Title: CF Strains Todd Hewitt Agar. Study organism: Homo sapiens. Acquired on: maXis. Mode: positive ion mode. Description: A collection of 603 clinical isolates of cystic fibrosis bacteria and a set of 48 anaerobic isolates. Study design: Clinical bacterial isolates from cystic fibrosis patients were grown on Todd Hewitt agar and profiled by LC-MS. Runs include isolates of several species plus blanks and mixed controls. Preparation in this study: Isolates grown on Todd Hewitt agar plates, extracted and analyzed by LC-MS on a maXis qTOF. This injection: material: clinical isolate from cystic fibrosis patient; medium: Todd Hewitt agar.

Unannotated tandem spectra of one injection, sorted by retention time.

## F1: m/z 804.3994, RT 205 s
**above 50% of base peak** 472.2412
**20-50%** 226.1200 355.1610 473.2419
**5-20%** 195.1088 229.1561 244.1299 342.2425 356.1617 428.2146 429.2169 454.2272 455.2144 474.2448 575.2855 642.3473 684.3579 768.3743 804.3970
**below 5%** 110.0713 198.1239 198.1302 215.1451 247.1326 269.1459 302.0977 394.1921 415.2042 462.2392 504.2482 522.2552 525.2705 601.2776 633.2789 651.2978 769.3740

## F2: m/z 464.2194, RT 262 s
**above 50% of base peak** 407.6761 408.1782
**20-50%** 116.0683 217.1340 333.1486 358.1389 408.6795 409.1866 414.6797 464.2146
**5-20%** 113.0754 123.1185 136.0774 156.0744 173.0919 181.1299 187.1058 199.1073 211.1380 213.1385 236.1416 271.1002 291.1286 303.1765 314.1990 329.1368 336.0977 340.1735 360.1360 372.1443 386.2163 401.1313 401.1711 407.2460 435.2435 457.7228

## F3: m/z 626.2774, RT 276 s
**above 50% of base peak** 229.1364 383.1965
**20-50%** 231.1025 243.1146 286.1553 399.1734 409.1659 426.1861
**5-20%** 106.0427 116.0616 130.0766 136.0657 155.8553 156.0658 199.0941 229.0643 230.1411 231.7770 261.0909 263.1163 277.1042 301.1190 342.1724 344.1562 384.1979 463.2262 475.2215 507.2186 520.6902 553.7677 563.2383 572.2375 582.1758 582.3484 584.2748 623.2759

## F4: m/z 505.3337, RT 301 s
**above 50% of base peak** 505.3361
**5-20%** 102.0769 104.0466 126.0583 131.1051 136.0841 155.0081 155.0973 161.0959 186.0032 188.1458 192.1010 199.9888 200.0787 227.1077 234.1963 239.1598 240.0337 245.1331 252.1103 260.9743 261.1188 279.0023 280.9882 281.1382 301.0822 322.8874 338.8874 345.9242 346.9825 394.2527 413.2570 420.1922 486.2664 487.4902 498.2363

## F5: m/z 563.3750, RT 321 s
**above 50% of base peak** 563.3779
**5-20%** 116.0797 118.0002 131.0004 132.0057 136.1303 161.0984 169.1417 174.0896 188.0722 190.1525 203.1809 218.1035 229.1464 240.1323 243.0274 255.9504 276.9541 296.1938 313.2585 320.9471 323.0268 329.0931 346.1017 374.9333 395.0939 408.0282 417.1131 417.8849 443.7571 452.2354 472.9753 475.2607 505.3300 555.3207 560.9659

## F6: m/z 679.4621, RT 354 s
**above 50% of base peak** 679.4616
**5-20%** 131.0029 159.0915 169.0153 181.0190 222.0023 228.9843 243.0309 266.2259 289.1918 291.2271 330.1150 344.0749 350.0633 350.2642 367.1720 371.0600 383.2204 388.0572 388.1668 407.1178 410.0995 413.2617 422.3758 431.8661 443.2638 454.1870 487.1487 515.0429 521.0334 527.2868 538.0225 539.6422 551.0482 607.3270 664.8286

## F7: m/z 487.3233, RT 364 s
**above 50% of base peak** 487.3200
**5-20%** 98.9778 102.0931 128.0706 131.0051 158.9059 172.0316 192.8486 196.9811 204.0634 204.1684 213.0137 215.0903 220.9756 222.9362 264.9331 267.8597 270.3054 272.2863 284.9545 302.1908 309.9882 313.3608 320.9296 338.1891 355.9756 368.8879 369.0598 374.9683 388.2018 397.0527 445.2790 446.2784 457.9609 469.2520 478.7737

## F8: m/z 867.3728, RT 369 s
**above 50% of base peak** 453.1703 454.1728
**5-20%** 437.1982 455.1670
**below 5%** 135.0105 149.0115 154.9938 292.8003 298.9586 311.2536 314.1890 328.7948 344.1823 350.7262 434.8463 439.2639 440.2311 443.0468 450.9313 453.0699 453.2850 453.9759 456.0324 456.1765 486.0224 491.6835 563.5176 565.5203 565.9742 566.6412 568.5356 594.8026 610.7423 621.1274 666.9070 716.9041

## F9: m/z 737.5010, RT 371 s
**above 50% of base peak** 737.5093
**20-50%** 344.1661
**5-20%** 152.0133 175.1326 176.0361 203.0225 204.0605 214.8659 218.1507 219.0825 226.1174 230.1106 243.0091 254.1442 306.1154 332.1949 371.2168 373.9873 437.1873 439.1881 478.2953 483.3824 499.0270 504.7944 515.8550 532.1638 567.0330 581.2224 583.2706 588.7421 624.4700 644.1152 645.0237 647.0043 671.0293 674.3084

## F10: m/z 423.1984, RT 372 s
**above 50% of base peak** 423.1979
**5-20%** 94.9786 95.0833 116.9317 123.1207 131.0013 155.0851 168.0526 195.1329 199.0595 225.9769 228.2868 228.9872 231.1582 243.9893 249.1177 254.1347 256.8578 257.9901 261.1223 268.9736 273.0610 276.9874 279.9431 294.9466 294.9774 300.2794 314.9887 328.1277 338.1855 344.1816 346.9939 377.2120 387.2819 406.9812 421.2936

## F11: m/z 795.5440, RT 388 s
**above 50% of base peak** 795.5471
**5-20%** 107.9682 145.0152 162.0514 169.0181 223.0522 245.1524 247.0766 255.9828 324.1253 356.9407 433.0157 437.1913 541.0058 553.9223 579.2025 584.5059 585.9583 591.2876 608.9479 615.2947 617.9505 628.9348 643.9345 659.7287 668.0828 703.0630 703.3108 712.2274 721.2695 725.0757 728.0121 739.0168 779.8146 793.8834 793.9786

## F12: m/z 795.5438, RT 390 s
**above 50% of base peak** 795.5446
**5-20%** 149.9810 169.1083 176.1337 212.9934 285.0954 285.9049 301.0101 314.1742 399.9932 408.9767 410.0710 419.8503 465.3286 482.9016 487.1439 523.1179 527.1084 531.3890 532.4940 536.1057 542.9348 578.0013 632.0085 647.2924 653.1777 689.0848 692.0364 701.1498 707.1635 719.3264 726.0170 746.0088 752.0533 761.4592 793.3669

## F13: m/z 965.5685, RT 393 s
**above 50% of base peak** 409.1916
**20-50%** 410.1917
**5-20%** 157.0869 341.2047 402.4185 417.1869 425.1585 595.3347 597.3449 682.2922 687.3845 688.3854
**below 5%** 97.9522 296.8755 321.9884 371.8186 391.0980 400.9921 402.8413 406.8812 410.2515 411.0471 411.1935 413.1870 425.1216 452.1684 596.8883 598.0545 613.0231 635.5573 664.3212 683.2896 686.4586 779.2756 802.9656 887.0536

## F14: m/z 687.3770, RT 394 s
**above 50% of base peak** 409.1888
**20-50%** 335.1535 353.1638 410.1927
**5-20%** 111.1494 149.8593 162.9990 185.9980 280.2758 283.9989 295.0867 317.1436 318.1396 323.1526 324.1643 336.1590 337.1700 337.9077 341.7960 354.1701 363.1642 381.1255 409.1377 411.1985 433.6814 450.2174 458.0077 463.0673 469.1918 529.1461 539.2911 595.3306 611.0261 614.3574 643.0109 685.2913

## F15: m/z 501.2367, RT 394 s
**above 50% of base peak** 335.1523 353.1626
**20-50%** 317.1427 336.1571 409.1888
**5-20%** 105.0508 114.0987 135.0772 145.1515 149.0088 149.0306 153.1331 159.1942 189.9225 193.1027 204.0833 204.2594 239.2339 245.1583 251.0700 254.9212 261.1516 298.1028 317.0738 319.1463 324.1714 335.0671 336.1888 340.8484 352.0298 354.1635 381.1371 409.2462 410.1913 419.0565 481.1952

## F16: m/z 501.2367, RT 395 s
**above 50% of base peak** 335.1525 409.1870
**20-50%** 317.1371 336.1536 353.1642 410.1954
**5-20%** 60.0651 76.0357 88.0463 140.0665 140.9903 164.1047 209.1003 211.8459 213.0019 233.1115 254.7908 270.0927 278.0866 288.1004 298.1711 323.1625 336.0135 337.1716 353.2164 359.0650 389.1538 405.0781 408.8276 409.2495 411.1905 427.2344 431.1881 440.2131 444.2304 499.2930

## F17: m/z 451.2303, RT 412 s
**above 50% of base peak** 451.2288
**5-20%** 131.0027 135.0054 152.9066 153.0517 156.8401 160.9899 166.0817 166.1637 175.0324 179.0928 231.0824 236.9178 240.9431 261.2280 278.9990 283.0379 286.9812 294.9941 313.0403 319.0161 323.2196 325.8841 331.0903 337.0929 338.9898 339.0959 340.0851 382.9784 387.1406 390.7907 391.0147 394.3513 395.0464 410.2114 449.1039

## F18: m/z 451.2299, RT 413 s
**above 50% of base peak** 451.2282
**5-20%** 87.0437 123.1182 131.0003 176.0648 191.8998 206.1698 216.9980 219.0938 227.0147 246.9914 263.0560 271.8989 277.8246 283.9816 285.9884 307.0790 314.9493 316.1641 317.0555 332.1544 339.9749 365.1512 392.1868 413.1880 448.2573 449.2722
**below 5%** 315.1117 362.8112 365.9836

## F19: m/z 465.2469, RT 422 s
**above 50% of base peak** 465.2467
**5-20%** 113.8781 131.0031 173.0477 191.0175 211.1902 246.1557 267.0247 267.1546 273.1765 276.9085 284.0497 305.3582 309.1458 336.0545 345.1861 348.0062 353.0045 359.2582 363.0663 365.0842 382.7657 383.3882 385.3056 397.3109 407.0461 408.2101 425.6798 437.0502 448.2926 462.4053
**below 5%** 320.0370

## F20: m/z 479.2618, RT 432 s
**above 50% of base peak** 479.2574
**5-20%** 135.0105 169.0518 178.0892 191.1111 192.2477 218.0808 255.0806 267.7367 279.7708 295.0054 302.9419 314.9930 318.8291 337.2145 339.0020 349.3019 353.0533 353.2326 358.8214 371.2368 376.2174 377.0005 397.1249 411.3612 422.2295 441.3039 468.9216 477.3274 477.3622

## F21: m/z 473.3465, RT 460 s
**above 50% of base peak** 473.3454
**5-20%** 97.0647 115.0411 121.0646 139.0825 149.0158 168.0730 169.1184 176.0755 214.1581 224.9285 229.1554 243.2164 251.0476 262.9304 264.1244 280.9281 302.1455 321.9592 339.9420 342.0786 345.2331 353.2387 357.1426 360.8979 363.1385 376.1852 388.1543 397.1788 413.2488 425.2151 459.0202 468.3045 468.5670 470.7167 471.1610

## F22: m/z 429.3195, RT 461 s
**above 50% of base peak** 429.3167
**5-20%** 85.1055 117.0347 131.0709 137.1295 139.0543 164.9155 175.0140 176.1124 194.1148 209.0945 211.1058 226.0036 226.0872 231.1307 237.1014 241.1622 243.1265 261.9032 267.1213 283.2754 284.0923 298.9577 299.2568 309.2744 310.2119 311.2892 314.9707 324.2175 327.2924 328.9668 355.2142 357.1765 371.1781 375.2489 427.2097

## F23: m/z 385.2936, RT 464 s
**above 50% of base peak** 385.2919
**20-50%** 324.3281
**5-20%** 97.1041 99.1204 111.9958 118.9156 121.0998 127.1120 135.0080 151.0494 170.9905 177.0665 191.0037 203.8336 226.0579 228.0078 229.0867 261.9971 272.9924 311.1166 316.1014 325.3267 326.3444 327.0666 356.2499 383.4502
**below 5%** 285.7842 356.8806

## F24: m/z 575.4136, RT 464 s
**above 50% of base peak** 575.4139
**5-20%** 100.9935 140.0715 142.9494 163.9829 176.0785 178.9894 187.1250 196.8669 198.9139 211.0658 219.1092 222.0202 222.0646 222.8711 223.1323 271.1627 274.8485 277.1499 293.0927 301.0760 337.2178 338.9137 365.8554 371.1636 389.2174 401.9522 403.0091 423.1690 447.0179 447.1397 456.0320 527.3602 534.4685 541.0288 573.3604

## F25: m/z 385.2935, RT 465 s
**above 50% of base peak** 385.2906
**20-50%** 324.3294
**5-20%** 133.0679 135.0474 155.9381 160.8743 175.0329 178.0838 194.1070 223.0730 233.1334 237.1296 253.0840 266.2650 276.0655 315.2150 325.3344 339.3495 343.1282 367.6563 380.6992 383.2363
**below 5%** 360.3667

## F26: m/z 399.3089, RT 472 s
**above 50% of base peak** 399.3080
**5-20%** 95.0873 153.0422 163.0551 173.0999 242.8637 275.9499 283.2594 285.1092 286.1440 290.8813 312.2678 331.2069 337.1047 343.2349 343.8244 345.1890 345.9990 347.2759 352.7765 357.3539 361.2804
**below 5%** 395.8183

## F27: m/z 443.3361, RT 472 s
**above 50% of base peak** 443.3342
**5-20%** 102.0892 123.0480 127.0403 146.9438 153.9288 157.0447 164.9210 169.0827 173.1339 176.0601 180.0602 194.1153 200.0145 209.1180 213.1678 226.1117 231.0739 237.1142 245.1056 279.1425 283.2645 285.2704 295.8011 296.1534 300.3039 309.3030 312.2643 340.3241 341.3268 399.3142 437.8025 440.4394 441.4160
**below 5%** 208.1303 399.6877

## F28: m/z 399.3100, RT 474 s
**above 50% of base peak** 399.3130
**5-20%** 114.9820 125.0654 137.0580 164.0698 170.9987 178.1053 189.2253 193.0537 205.0734 267.1129 283.2634 283.6851 285.1100 294.0403 311.3383 323.8112 325.2185 326.0651 340.1197 343.2210 380.3278 381.3364 397.2363
**below 5%** 300.9112

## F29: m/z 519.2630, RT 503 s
**above 50% of base peak** 519.2596
**5-20%** 57.0324 75.9543 87.0977 166.9258 177.0915 178.0861 183.1165 194.1261 196.9699 217.0598 219.1119 221.0287 242.1576 251.0416 307.1047 308.1145 309.0858 315.1581 324.1785 331.1522 363.2019 372.2938 378.1816 399.2740 401.3063 406.2276 419.2477 471.3314 476.3452 487.3677 495.1754 498.2945 505.1383 517.3234 517.3585

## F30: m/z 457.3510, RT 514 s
**above 50% of base peak** 457.3498
**5-20%** 122.0731 202.8499 234.8879 238.1561 245.2892 259.2083 283.2258 295.2235 320.9655 343.2237 344.8350 356.2273 391.8061 422.2983 451.3784
**below 5%** 325.2213 452.7733 453.5265 454.2210 454.8059 455.4802

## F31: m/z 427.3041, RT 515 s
**above 50% of base peak** 425.2902
**20-50%** 427.3016
**5-20%** 50.9640 84.0800 95.0872 109.1031 123.1141 130.0899 150.1053 160.0357 184.8883 190.0460 195.0969 266.0901 299.2643 301.1519 311.2918 318.8358 327.0773 425.1013 425.3481
**below 5%** 190.9047 299.1852 304.0635 327.2751 330.0790 341.2415 420.8289

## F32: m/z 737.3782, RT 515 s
**above 50% of base peak** 679.4211
**20-50%** 565.5170 680.4209
**5-20%** 164.0095 165.1636 176.0653 185.1289 189.1290 213.0632 215.1313 249.1807 260.9459 267.1252 310.9272 320.1825 326.8329 351.9741 371.2210 374.9609 429.2222 465.3524 471.0154 496.3400 539.6100 541.3395 563.4913 566.5279 567.5211 579.4988 607.4153 650.2856 681.4254 682.4431 706.4243 707.4127 735.4762

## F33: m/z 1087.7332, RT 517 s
**above 50% of base peak** 425.2871
**20-50%** 426.2896
**5-20%** 226.1922 305.2048 388.3821 404.3028 420.3109 421.2202 422.2531 424.1097 425.0477 425.3385 425.4044 426.0278 426.3602 427.8104 428.3698 465.3674 679.4131 679.4495 680.4119 1027.2120
**below 5%** 324.7122 421.2488 423.2463 424.2366 428.3181 428.6990 430.8750 512.8075 620.5221 621.2899 638.3516 871.3273 967.7250 1066.9377

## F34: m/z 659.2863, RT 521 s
**above 50% of base peak** 659.2855
**20-50%** 495.2701 551.3300
**5-20%** 109.1009 133.1044 136.0725 149.0621 174.0556 182.9497 233.1785 241.1502 252.1547 260.0986 297.1014 323.1879 329.2413 337.0969 337.2685 374.8682 376.3052 392.1757 431.1390 439.2271 493.4473 521.4577 522.4589 526.1754 527.9943 547.3764 576.0912 598.3507 604.1366 607.2090 607.3964 614.5741 656.8817

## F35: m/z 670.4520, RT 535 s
**above 50% of base peak** 186.1243 670.4524
**20-50%** 154.0890 215.1481 244.1632 274.1856 561.3525 611.3977
**5-20%** 113.0394 117.0940 157.1042 158.1075 173.1154 175.1247 234.1813 331.2036 332.1876 343.1976 361.2174 366.1782 371.2206 380.2023 387.2333 389.2378 390.2490 406.2436 447.2891 489.9429 505.3483 523.4818 524.4646 564.3736 609.4335 613.5002 660.5755 668.4004

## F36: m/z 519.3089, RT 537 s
**above 50% of base peak** 517.3615 519.3094
**20-50%** 303.1777 405.2427 516.3400
**5-20%** 90.0611 179.1196 191.1023 193.0833 202.0803 202.1030 207.1246 223.0311 234.1448 247.1080 267.1346 268.1370 275.1816 276.1443 299.0611 304.1608 337.2319 344.9824 356.9665 371.0061 399.2938 406.2155 409.1974 441.4406 473.3129 473.8018 478.0648 482.3033 485.3554 487.1396 517.2510

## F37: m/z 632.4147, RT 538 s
**above 50% of base peak** 632.4144
**20-50%** 520.2864
**5-20%** 188.1432 223.0994 225.1200 249.1584 251.0940 284.1429 291.1352 327.1704 330.1364 348.1501 349.1449 353.8671 369.8124 375.2299 375.8001 377.2080 381.2340 395.2285 397.2863 413.2654 422.4408 461.2735 506.3587 521.3019 522.2916 572.3868 573.3936 574.3937 575.3565 607.4048 621.4184 623.1937 629.4022 630.4224

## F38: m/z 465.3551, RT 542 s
**above 50% of base peak** 465.3541
**5-20%** 102.0949 110.0683 116.0903 135.1162 148.0902 149.0977 152.1037 153.1081 157.1563 163.0824 163.1104 173.1024 176.1017 190.1211 191.1095 192.1119 232.1307 232.1623 232.7806 238.1830 250.1435 255.2319 257.2462 279.1415 296.1559 307.2098 348.3499 352.2165 353.2252 354.2443 368.3442 416.8448 431.3487 433.3245 451.2715

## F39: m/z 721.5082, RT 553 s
**above 50% of base peak** 685.4336
**20-50%** 551.3362 577.5179
**5-20%** 95.0911 109.1030 123.1207 135.1165 185.1207 276.9743 282.8578 302.8548 313.2607 332.1878 367.2863 368.2851 377.2701 420.3192 444.1557 484.0034 495.2657 496.2800 525.4989 533.4397 548.3030 551.5056 552.3304 577.4522 578.5130 579.6326 586.3331 611.4982 661.3987 663.4636 664.4554 669.9641 718.4472

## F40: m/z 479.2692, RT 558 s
**above 50% of base peak** 479.2668
**5-20%** 95.0851 125.1337 160.1180 175.1509 176.0676 179.9585 184.8849 185.1962 221.0404 222.9567 240.2247 242.8570 262.8112 342.3214 349.1893 364.1646 365.8585 366.1931 367.2172 403.2278 411.3558 476.4272 477.3085 477.4127
